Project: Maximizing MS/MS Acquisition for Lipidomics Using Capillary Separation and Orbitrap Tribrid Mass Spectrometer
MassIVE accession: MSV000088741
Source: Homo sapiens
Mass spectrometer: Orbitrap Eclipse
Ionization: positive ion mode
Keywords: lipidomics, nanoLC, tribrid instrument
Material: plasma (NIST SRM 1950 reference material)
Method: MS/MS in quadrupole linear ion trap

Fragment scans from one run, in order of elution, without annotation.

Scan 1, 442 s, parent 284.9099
mass;norm. int.
64.9320;32
82.9691;63
88.0330;51
90.9690;1000
99.0140;65
104.8770;36
123.0520;80
134.9570;76
142.0000;32
142.9010;42
148.9171;341
158.8710;127
159.8771;30
164.9430;33
197.0210;54
202.0970;64
216.9520;139
225.1301;62
226.8730;35
242.8670;37
268.9500;80
270.8891;30

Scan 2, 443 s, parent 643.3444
mass;norm. int.
80.9780;64
102.0110;103
123.1450;286
134.9230;27
158.9870;61
166.0771;29
175.9590;33
184.2250;30
216.1330;1000
242.1160;40
254.7961;25
260.1140;106
298.1631;100
342.2250;66
382.3110;98
385.1530;28
389.2780;41
429.1880;571
455.2820;28
474.2021;23
507.1450;21
643.3450;795

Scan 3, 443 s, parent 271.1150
mass;norm. int.
57.0121;32
70.9940;23
81.0340;101
82.9100;76
88.0790;34
90.9130;56
96.9980;22
102.1031;30
105.0731;436
116.9990;106
123.0851;56
135.0291;1000
141.9680;46
145.0520;65
165.0121;41
202.0020;24
203.0070;100
213.0920;34
220.9260;58
224.9610;33
229.0810;28
242.8700;56

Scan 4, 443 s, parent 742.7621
mass;norm. int.
90.9501;152
134.9930;116
158.8551;188
206.9070;100
216.9220;1000
218.8680;436
226.9670;427
266.7820;94
276.8650;105
284.9771;138
288.9010;118
334.8700;228
342.8600;175
344.8870;173
352.8770;148
403.0220;113
410.7371;118
412.9120;172
420.9441;139
422.9171;104
440.7401;91
470.8560;142

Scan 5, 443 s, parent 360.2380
mass;norm. int.
62.0611;70
73.0250;72
81.0531;120
99.1110;269
100.0130;72
100.9621;77
102.0581;1000
115.0270;61
123.1000;358
142.0810;179
146.1340;67
158.9350;398
159.9930;67
163.0380;152
164.0260;118
176.0461;253
216.1230;568
220.1020;78
234.1320;57
260.0890;194
271.0270;50
292.0020;54

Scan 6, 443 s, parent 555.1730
mass;norm. int.
80.9890;465
105.0531;278
123.1160;423
191.0131;257
216.1140;479
216.9740;1000
226.9470;474
230.9480;601
240.9371;782
248.9900;369
270.9170;266
282.9620;427
292.9140;331
298.1421;615
298.9220;340
313.0040;285
350.7190;395
360.8520;263
366.7390;421
423.3880;292
436.9651;335
437.3040;270

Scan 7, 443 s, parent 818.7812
mass;norm. int.
80.9670;89
90.9190;216
135.0060;117
206.8420;153
216.9160;1000
219.0341;108
226.9170;678
270.9050;100
343.0031;239
352.9530;424
360.9600;161
362.8480;152
390.7800;85
410.7840;425
420.8000;371
430.7640;174
440.7210;131
478.7391;279
555.0870;87
578.7900;89
584.8530;119
624.7541;112

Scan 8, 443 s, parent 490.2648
mass;norm. int.
80.9760;253
99.0040;287
102.1250;772
122.8510;150
134.9490;96
149.9280;105
159.9590;142
176.0180;175
184.1330;116
189.0990;96
216.9140;113
225.9480;118
226.8571;112
227.8800;103
246.2030;1000
276.0481;121
285.0431;129
286.0470;107
328.2131;130
349.0721;159
390.4290;214
472.1711;124

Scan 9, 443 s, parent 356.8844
mass;norm. int.
81.0041;430
82.9110;70
90.9731;1000
99.0540;68
105.0250;274
115.0510;68
123.0950;299
143.0350;459
156.0730;75
159.0410;257
162.9630;105
184.1390;96
201.9861;242
216.1181;433
220.8951;836
231.0800;92
234.0600;100
240.9601;188
250.1100;287
286.9730;111
288.8990;326
298.8530;160

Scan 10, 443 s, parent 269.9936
mass;norm. int.
56.9030;177
80.9791;182
82.9660;97
95.0681;132
98.9831;1000
100.0471;471
114.9280;92
123.1301;193
126.0761;86
133.9841;842
138.0430;592
158.1110;124
160.0100;75
163.9871;73
189.8590;82
197.9930;124
200.1190;93
209.9721;150
212.1640;88
215.9650;221
228.0360;88
252.3000;124

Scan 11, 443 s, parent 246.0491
mass;norm. int.
61.9490;252
69.0430;294
73.0080;196
84.0840;348
84.9011;158
99.0611;330
101.0050;345
102.1311;1000
106.0450;166
115.0861;537
120.0851;138
123.0421;126
129.0410;107
144.9960;192
146.0780;334
161.9850;212
164.0110;449
189.0740;200
202.1601;119
204.0860;219
218.2110;104
228.0520;108

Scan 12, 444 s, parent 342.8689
mass;norm. int.
81.0031;1000
84.0370;32
90.9621;385
102.0161;62
105.0300;30
123.1100;128
143.1071;105
144.9380;58
148.9660;86
158.9090;84
163.0280;36
184.0271;35
202.0820;129
206.9740;42
215.0710;29
215.9661;31
216.9960;125
219.9971;54
226.9361;37
255.0410;29
274.8990;42
285.0291;32

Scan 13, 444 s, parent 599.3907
mass;norm. int.
80.9800;37
84.0640;95
102.1320;466
123.1231;230
128.1370;51
159.0420;37
166.1680;80
183.8740;66
202.1351;110
216.1860;1000
227.0861;29
242.0790;38
285.0001;64
298.2231;922
302.1320;162
324.1510;31
385.2761;455
416.2390;88
459.2921;66
467.2531;66
499.3730;282
539.1980;31

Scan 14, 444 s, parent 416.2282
mass;norm. int.
57.9860;23
81.0521;76
84.0391;31
102.0660;27
114.9840;23
119.1160;43
120.1220;32
123.0670;370
145.0471;38
159.0350;96
161.9580;33
175.9720;73
202.0840;543
216.1210;1000
216.7920;21
242.0811;34
275.2061;22
284.1630;43
298.0710;21
346.0250;39

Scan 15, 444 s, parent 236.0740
mass;norm. int.
55.9680;33
57.0390;206
57.9771;62
58.9890;32
76.9941;145
86.0791;27
86.9821;42
95.0640;443
96.9830;22
104.0410;98
104.9760;60
120.0270;37
123.0450;25
133.0080;43
141.0161;543
158.9671;27
176.1060;28
179.0580;36
180.1270;210
194.0671;30
218.1990;50
219.1220;1000

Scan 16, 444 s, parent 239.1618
mass;norm. int.
56.9580;320
64.9950;114
72.9920;295
80.9620;129
82.9711;164
84.9410;115
89.0670;540
90.9790;870
95.0630;159
104.9520;252
109.0430;174
111.0160;100
123.0140;320
133.0330;157
145.0091;95
147.0881;94
161.0271;142
164.9500;168
167.1310;121
179.0290;111
181.1330;121
221.0490;1000

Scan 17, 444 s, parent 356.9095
mass;norm. int.
72.9680;86
80.9930;388
82.9451;102
91.0240;1000
105.0001;208
115.0380;72
123.0170;343
143.1271;593
158.9290;251
162.8851;67
184.1010;105
202.1240;224
209.0380;74
216.0311;550
220.9760;890
226.9821;67
230.9321;79
240.9900;147
250.1281;309
286.9240;100
288.9580;348
298.9490;122

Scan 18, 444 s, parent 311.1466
mass;norm. int.
56.9100;54
64.9091;47
72.9781;143
80.9490;73
83.0780;43
84.9501;37
91.0360;222
106.9411;70
123.1230;74
135.0060;177
174.9720;325
180.9670;44
184.9280;39
221.0600;859
225.0031;429
226.8680;59
230.9691;133
239.0480;1000
242.8871;167
251.0770;59
253.1200;78
292.9010;35

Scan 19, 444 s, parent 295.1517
mass;norm. int.
56.9941;32
65.0010;23
73.0070;93
81.0191;55
84.1160;23
91.0240;1000
102.1090;51
123.1060;72
143.0361;29
145.0130;22
158.9651;262
202.0591;48
216.0760;31
225.0390;458
227.0421;95

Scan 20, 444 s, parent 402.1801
mass;norm. int.
80.9201;891
82.8920;333
90.9920;504
99.0110;1000
122.9960;624
140.9870;312
148.9951;321
171.1030;370
197.0421;488
216.9570;446
221.0450;393
222.0170;428
225.0680;875
225.9870;680
239.1040;337
239.9671;604
255.0090;420
267.0060;326
271.1710;370
296.1440;663
329.0880;299
335.1980;491

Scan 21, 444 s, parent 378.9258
mass;norm. int.
81.0200;1000
82.9440;539
90.9681;172
106.9490;298
123.0570;289
135.0070;617
142.9801;373
159.0020;199
174.9211;398
184.8730;113
193.1480;126
198.8091;107
202.1030;273
202.9340;136
216.0280;267
230.7681;151
242.9361;360
250.1510;233
260.0960;212
310.9690;133
319.1631;106
321.0890;261

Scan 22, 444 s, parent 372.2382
mass;norm. int.
73.0270;185
81.0391;124
91.0021;182
101.0751;180
102.1240;235
111.0281;156
123.1240;445
129.0500;177
143.1120;344
148.0600;149
158.0480;312
159.0201;162
176.0690;1000
184.0871;143
193.1570;148
202.0791;257
216.1040;548
246.1410;167
250.1270;209
265.0430;189
285.9731;252
356.1060;106

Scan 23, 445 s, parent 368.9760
mass;norm. int.
80.8980;98
82.9980;107
90.9840;176
96.9800;208
105.0190;327
135.0201;137
149.0580;973
167.0011;783
172.9490;96
175.0030;151
190.9921;76
224.9581;71
232.9111;361
240.8980;132
242.9290;86
250.8801;71
281.1220;227
282.9970;119
299.0770;1000
300.7950;130
301.1990;95
327.1360;309

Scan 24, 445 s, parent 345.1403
mass;norm. int.
80.8891;703
82.9371;616
90.9680;613
102.1040;161
105.0421;77
123.0450;144
134.9961;117
140.8721;164
148.9090;79
158.8760;93
188.9840;107
197.0910;79
203.0311;88
204.0540;303
208.9600;127
216.9690;154
218.9340;158
222.0820;1000
224.9180;98
270.9311;72
276.9691;106
286.9871;135

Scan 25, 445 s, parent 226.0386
mass;norm. int.
54.8970;500
57.0160;40
63.0161;34
68.9700;35
79.0611;74
81.0350;204
95.0800;30
97.0831;21
99.1180;27
105.0591;1000
116.9890;80
123.1530;23
147.0260;57
165.1270;35
169.0090;26
196.9520;28
207.1630;29

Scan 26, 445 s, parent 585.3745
mass;norm. int.
81.0860;28
84.0660;26
102.0911;173
123.1131;273
162.0050;24
184.1031;87
202.0470;249
216.0260;104
228.1170;25
255.0360;35
284.1530;157
297.9990;24
302.1511;53
324.3540;125
331.1860;53
371.3250;853
385.3540;109
397.2010;38
402.1640;50
449.4691;23
485.3661;64
585.3810;1000

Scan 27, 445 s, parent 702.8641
mass;norm. int.
90.9200;109
134.9970;88
158.9290;204
216.7860;38
226.9680;1000
270.9780;55
295.1360;54
304.7851;44
305.2370;39
315.0710;44
362.7020;70
363.0290;152
370.8470;51
372.9160;105
380.8550;47
382.9871;61
392.8960;47
400.8700;43
430.8580;48
448.7621;48
498.9530;44
566.7710;46

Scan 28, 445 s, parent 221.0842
mass;norm. int.
44.9590;50
56.9570;49
73.0430;170
75.0850;65
81.0171;63
90.9861;188
93.0020;105
95.1080;42
96.9700;53
105.0310;58
106.9410;48
109.0340;42
121.0950;86
122.9730;67
145.0860;38
148.9760;1000
163.0710;65
164.9791;37
167.0440;46
177.0051;84
205.1320;185
208.9110;61

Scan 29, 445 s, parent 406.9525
mass;norm. int.
80.9510;233
82.9441;185
90.9760;173
102.1400;61
105.0220;110
123.0900;65
135.0190;1000
142.9580;56
144.9190;79
158.9760;62
193.1420;56
203.0450;306
220.8741;146
231.0030;75
232.9990;66
270.9561;290
278.8710;58
280.9420;82
288.9760;112
292.9820;129
302.8110;55
338.8520;114

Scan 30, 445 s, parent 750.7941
mass;norm. int.
80.9470;87
135.0440;75
159.0010;177
206.8280;106
216.9510;1000
226.9240;676
284.7851;100
294.9000;88
342.9601;287
352.9710;196
360.7401;63
408.8320;55
410.8050;317
420.7511;105
438.8961;56
440.9301;105
442.8121;82
452.7480;63
458.7120;56
478.8920;60
496.8340;62
517.1440;60

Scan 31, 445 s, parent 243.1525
mass;norm. int.
56.9361;152
57.9700;43
62.0141;126
67.0180;48
81.0340;195
83.0670;39
84.0620;104
85.0620;125
95.0340;57
102.0841;1000
102.9881;81
106.9191;26
116.0330;40
128.0190;55
143.0390;263
144.9980;139
159.0610;26
162.0480;33
169.0510;51
184.1541;35
193.1240;150
202.0790;277

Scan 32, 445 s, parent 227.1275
mass;norm. int.
54.9710;160
57.0341;102
69.0041;243
69.9511;64
80.9140;182
83.0520;161
88.0830;172
91.0281;260
92.8970;152
95.0831;81
100.0810;1000
102.0420;68
108.0690;126
114.0601;164
115.1540;132
121.0430;71
123.0240;133
142.1091;156
151.0190;171
160.9260;110
183.0291;72
211.1151;66

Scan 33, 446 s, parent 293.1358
mass;norm. int.
56.9501;104
57.9930;184
62.0161;140
81.0260;445
84.0900;108
91.0210;106
101.0240;736
102.0130;838
105.0070;544
123.0830;752
142.9990;274
144.9720;310
149.0360;100
172.9680;133
177.0051;109
193.1210;459
202.1131;1000
224.9600;284
233.0490;102
234.9850;177
242.9120;301
275.1500;108

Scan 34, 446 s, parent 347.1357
mass;norm. int.
80.9520;1000
83.0250;444
90.8960;567
102.0360;753
103.0300;278
104.9831;117
123.1200;172
124.0620;131
143.0080;222
145.1151;77
159.0010;186
210.9500;158
219.0310;78
220.9160;241
224.0410;261
230.9960;143
246.1120;155
247.1210;385
278.8140;152
279.2010;140
286.9320;95
289.0790;205

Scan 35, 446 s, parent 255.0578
mass;norm. int.
55.0671;71
56.9660;166
69.0220;158
80.8970;1000
83.0130;125
84.9330;70
90.8921;70
94.9911;110
97.0640;84
98.9420;103
109.1170;74
111.0400;65
120.9890;79
123.0380;203
128.8740;110
133.0280;112
134.9690;145
138.9210;80
159.0710;107
195.0520;60
197.0570;73
237.0850;63

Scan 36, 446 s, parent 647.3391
mass;norm. int.
80.9210;134
102.1010;57
123.1320;319
158.9750;118
183.1470;70
202.1111;240
216.1600;1000
216.8470;61
249.1011;74
288.9270;46
298.2231;72
334.9430;46
375.1671;57
386.1870;101
393.2890;56
416.4910;61
433.0461;684
467.3900;59
474.2630;51
511.1280;71
579.3630;91
629.3460;67

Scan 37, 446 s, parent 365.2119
mass;norm. int.
80.9620;557
90.8711;956
123.1380;782
134.9491;317
158.9500;374
160.9341;946
170.9230;274
184.9870;417
188.9780;996
191.0810;639
193.0630;382
202.1561;644
203.1471;364
208.9440;392
244.9030;986
249.1080;1000
265.1050;303
269.0100;357
297.1610;414
305.0980;523
306.9901;606
347.2230;315

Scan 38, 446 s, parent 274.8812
mass;norm. int.
80.8850;1000
90.9611;127
148.9530;82
215.0630;22
217.0401;51
232.9070;33
257.0010;24

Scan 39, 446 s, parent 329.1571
mass;norm. int.
80.9940;466
82.9580;131
99.0260;795
104.9590;122
123.0210;276
135.0031;975
137.0290;111
142.9780;76
149.0351;83
162.9450;150
174.9880;93
181.0260;158
183.0450;171
197.0220;189
203.0461;1000
222.0710;91
229.1480;100
239.0470;76
240.1071;77
242.8780;74
255.0730;243
271.0110;276

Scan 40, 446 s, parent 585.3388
mass;norm. int.
80.9820;37
83.9381;28
102.0581;227
123.1510;312
158.9380;39
166.1350;42
184.1790;150
202.1060;284
216.1561;404
255.0420;36
284.1901;209
298.1790;55
302.0360;44
324.2870;148
331.1670;80
371.1710;1000
385.2791;100
397.2210;68
402.2430;49
416.3940;31
449.1400;29
485.3701;116

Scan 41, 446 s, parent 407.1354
mass;norm. int.
80.9690;151
83.0210;121
91.0020;178
104.9731;88
134.9921;1000
144.9231;93
159.0271;59
202.9900;397
218.9691;47
220.9160;79
230.9300;56
240.9590;84
242.9320;75
270.7340;146
271.0860;166
288.7900;73
292.8740;100
293.2431;47
310.8410;65
339.0230;112
349.0730;60
361.0050;51

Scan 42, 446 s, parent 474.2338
mass;norm. int.
81.1090;57
102.0981;107
103.1270;28
123.1031;351
133.9270;72
159.0480;128
167.0370;30
176.0910;105
201.9360;33
203.0581;48
210.0690;31
216.1151;1000
217.1030;27
220.1461;34
226.0970;30
242.1350;32
260.0781;757
269.9510;47
286.1180;33
338.1501;30
342.2250;79
416.2981;28

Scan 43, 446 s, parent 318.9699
mass;norm. int.
80.8911;742
82.9520;141
91.0101;119
98.9820;194
123.0821;60
134.9720;891
138.9330;124
141.0040;55
142.8780;52
148.9831;43
182.9730;115
191.0510;254
192.8870;51
203.0500;1000
204.8510;54
225.2081;44
251.0590;93
258.8760;66
260.7140;44
261.0920;44
282.9370;61
301.2360;60

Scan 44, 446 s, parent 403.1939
mass;norm. int.
80.8891;565
90.9540;422
99.1100;949
100.0091;308
123.0250;432
137.0490;309
171.1460;326
185.1770;286
197.0941;431
208.9710;385
221.0020;334
222.0840;434
225.0211;1000
226.0641;762
239.0470;495
239.9711;533
255.1160;384
266.8260;297
296.1600;824
300.0561;365
335.0930;430
345.1960;269

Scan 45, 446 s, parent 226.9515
mass;norm. int.
54.9961;168
57.0380;107
69.0130;293
80.9401;121
82.9490;122
85.0460;87
88.0390;218
90.9840;211
92.9881;137
95.0530;106
100.1001;1000
105.0611;100
108.0940;165
111.0400;75
114.0350;122
115.0700;124
121.0890;76
122.9520;94
142.0180;99
151.0630;130
161.0380;101
211.2120;75

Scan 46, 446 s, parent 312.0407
mass;norm. int.
73.0630;96
84.9260;50
86.0090;48
91.0170;217
107.9921;66
123.1410;36
133.9531;41
168.0010;39
176.0620;1000
189.9780;43
218.0100;48
221.1260;211
221.7910;40
222.1650;261
225.0030;83
226.0481;87
228.0100;56
239.0210;104
240.1160;314
253.9450;51
264.0990;242
294.2170;40

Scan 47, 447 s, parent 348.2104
mass;norm. int.
80.9520;142
82.9630;182
84.0600;110
90.9320;145
104.9381;106
142.9431;57
144.9290;175
147.0300;287
149.0521;62
160.9160;68
175.0370;82
184.1171;782
185.1680;1000
212.8660;55
221.0440;56
229.0420;116
230.8690;172
232.9230;64
270.9400;121
288.9510;114
290.9110;76
303.2320;58

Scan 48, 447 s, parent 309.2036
mass;norm. int.
56.9091;67
59.0300;750
81.0561;105
91.0331;350
102.1001;84
104.9970;1000
117.0940;59
123.1050;232
134.9530;251
145.0280;61
158.8960;74
172.9820;200
190.9910;230
202.0900;74
207.0160;43
221.0530;59
222.8250;56
240.9460;256
249.0630;218
250.9520;106
258.8530;46
291.0470;76

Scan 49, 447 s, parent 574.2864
mass;norm. int.
80.9700;63
90.9410;27
98.9400;27
123.0260;271
143.0890;27
144.8580;35
159.0430;163
175.9810;169
216.0740;1000
217.0631;51
226.8880;28
242.1080;45
312.0811;69
360.2411;880
362.1620;26
370.1161;63
386.1131;48
409.2540;30
433.3480;55
437.9920;29
442.0201;48
556.4050;56

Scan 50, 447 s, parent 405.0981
mass;norm. int.
64.9250;292
80.9830;1000
82.8740;456
90.9800;509
104.9980;745
134.9780;477
142.8920;170
158.9001;160
164.9451;199
200.8560;355
208.9990;276
211.0030;244
216.9211;242
218.9870;286
220.9200;274
225.0730;288
230.9060;392
268.8800;214
278.8360;231
288.9070;259
337.0080;393
347.1310;193

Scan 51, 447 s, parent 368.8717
mass;norm. int.
80.9520;105
82.9680;113
90.9830;140
96.8911;276
105.0030;424
134.9651;134
149.0070;883
166.9770;857
172.9270;116
175.0291;164
191.0180;101
224.9950;91
230.8500;89
232.8851;311
242.9471;128
281.0520;239
282.9731;113
299.0400;1000
300.7050;150
301.1610;213
311.0780;94
327.2110;254

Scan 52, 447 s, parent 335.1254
mass;norm. int.
62.9470;66
64.9680;53
80.9560;1000
82.9101;410
85.0680;54
90.9591;318
102.0281;95
140.8810;206
149.0720;125
162.9690;60
189.0730;66
198.9240;141
201.9460;65
203.0490;92
207.0530;67
208.9780;57
215.0310;73
217.1221;183
219.0940;87
266.8220;147
277.0421;139
317.1920;93

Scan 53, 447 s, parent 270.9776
mass;norm. int.
57.0110;23
62.9350;27
80.9891;110
82.8970;68
88.0480;25
91.0170;68
97.0160;23
102.0510;26
104.9390;408
117.0100;82
123.1490;51
134.9420;1000
142.0710;24
143.0410;23
144.9810;60
165.0470;41
197.1741;34
202.1730;22
202.9690;127
220.8560;36
225.0550;24
242.9430;46

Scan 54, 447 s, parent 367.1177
mass;norm. int.
58.9451;100
80.9520;268
82.9600;75
84.8730;139
90.8770;198
104.9550;448
134.9960;150
158.8971;64
162.9930;123
172.9151;72
191.0840;162
203.0770;121
226.0051;602
231.0220;244
240.9130;152
243.9641;1000
248.9391;271
261.9401;74
270.8250;99
298.8311;133
306.9940;119
308.9890;149

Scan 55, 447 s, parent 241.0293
mass;norm. int.
56.9130;107
57.9960;76
80.9370;79
85.9931;849
88.0270;69
99.0770;102
101.0030;238
102.1120;78
105.9281;72
113.9950;272
123.1510;184
126.0420;739
157.9491;1000
158.9090;134
159.9630;362
168.0130;473
176.0190;402
202.0910;93
213.9890;220
216.0360;914
224.0730;92
234.0090;147

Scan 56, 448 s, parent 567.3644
mass;norm. int.
80.9150;42
84.0120;180
90.9750;38
123.1321;130
166.0740;249
179.1411;48
180.8761;34
202.0180;194
216.2450;37
227.0110;80
244.9151;35
284.1920;369
285.1290;200
324.1980;41
353.2620;42
363.1030;44
445.5050;54
467.3061;58
485.3720;1000
486.2660;30
499.2250;33
511.3120;43

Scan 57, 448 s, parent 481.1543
mass;norm. int.
83.0030;512
90.9901;587
135.0060;162
140.9450;107
158.8950;469
191.0980;149
209.0050;318
216.9081;1000
218.9200;998
226.9470;536
230.9110;224
233.0220;166
256.8660;103
270.9761;94
276.8661;336
286.9710;178
298.9530;213
300.9940;183
314.7960;109
344.8230;122
345.1291;166
413.1210;232

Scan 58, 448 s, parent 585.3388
mass;norm. int.
80.9380;156
102.1291;246
123.1110;456
124.0591;147
158.8561;74
175.9790;63
184.0721;82
202.1140;251
203.1140;124
206.9270;73
216.0981;1000
217.0580;491
256.9160;76
266.7671;66
284.2080;230
285.3380;84
325.0991;184
371.2881;425
372.2310;728
385.1411;100
386.1520;84
486.3150;128

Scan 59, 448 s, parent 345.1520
mass;norm. int.
80.9331;701
82.9330;579
90.9461;552
102.1391;265
123.0550;231
134.8931;86
137.0670;71
140.8580;234
158.9430;129
188.9600;71
196.9801;126
203.0430;70
204.1010;382
208.9541;133
217.0240;146
219.0540;134
222.0780;1000
227.0311;97
231.0260;102
240.9060;68
286.9470;160
327.0360;85

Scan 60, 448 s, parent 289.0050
mass;norm. int.
64.9270;32
80.9451;119
82.9390;28
85.0910;20
88.0500;71
90.8600;1000
99.0500;38
104.9660;119
148.0291;332
158.9040;27
161.0260;23
163.0990;24
166.0311;218
168.9750;73
186.9550;24
188.9530;22
220.9240;132
229.1130;24
231.0490;69
270.9310;28

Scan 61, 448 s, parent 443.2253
mass;norm. int.
80.9181;61
90.9630;133
102.0820;84
123.1200;139
149.0240;149
166.9390;117
170.9491;110
191.0961;191
216.2390;68
221.0750;443
237.0830;78
238.9711;593
249.0060;404
255.0820;94
280.9701;66
299.0180;105
307.0150;111
343.0950;84
355.1051;93
383.0380;61
384.9691;57
443.2290;1000

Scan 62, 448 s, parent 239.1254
mass;norm. int.
54.9440;107
57.0090;264
64.9230;159
72.9890;372
80.9201;182
83.0970;127
89.0461;418
90.9370;727
95.0470;130
105.0970;236
109.0820;175
119.0600;129
123.0921;281
133.1001;125
163.0930;101
164.9600;164
166.9180;121
178.9600;116
193.0900;116
197.0350;102
211.1160;139
221.0610;1000

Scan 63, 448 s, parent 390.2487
mass;norm. int.
61.9590;120
80.9180;139
83.9740;118
99.0821;129
102.0670;1000
123.0790;503
146.0770;133
176.0181;130
188.9550;226
202.1601;152
209.9210;271
216.1510;119
246.0470;162
248.8250;130
249.1810;118
249.9650;113
290.1360;626
322.1210;263
330.0520;150
332.1530;125
355.0251;133
372.3330;147
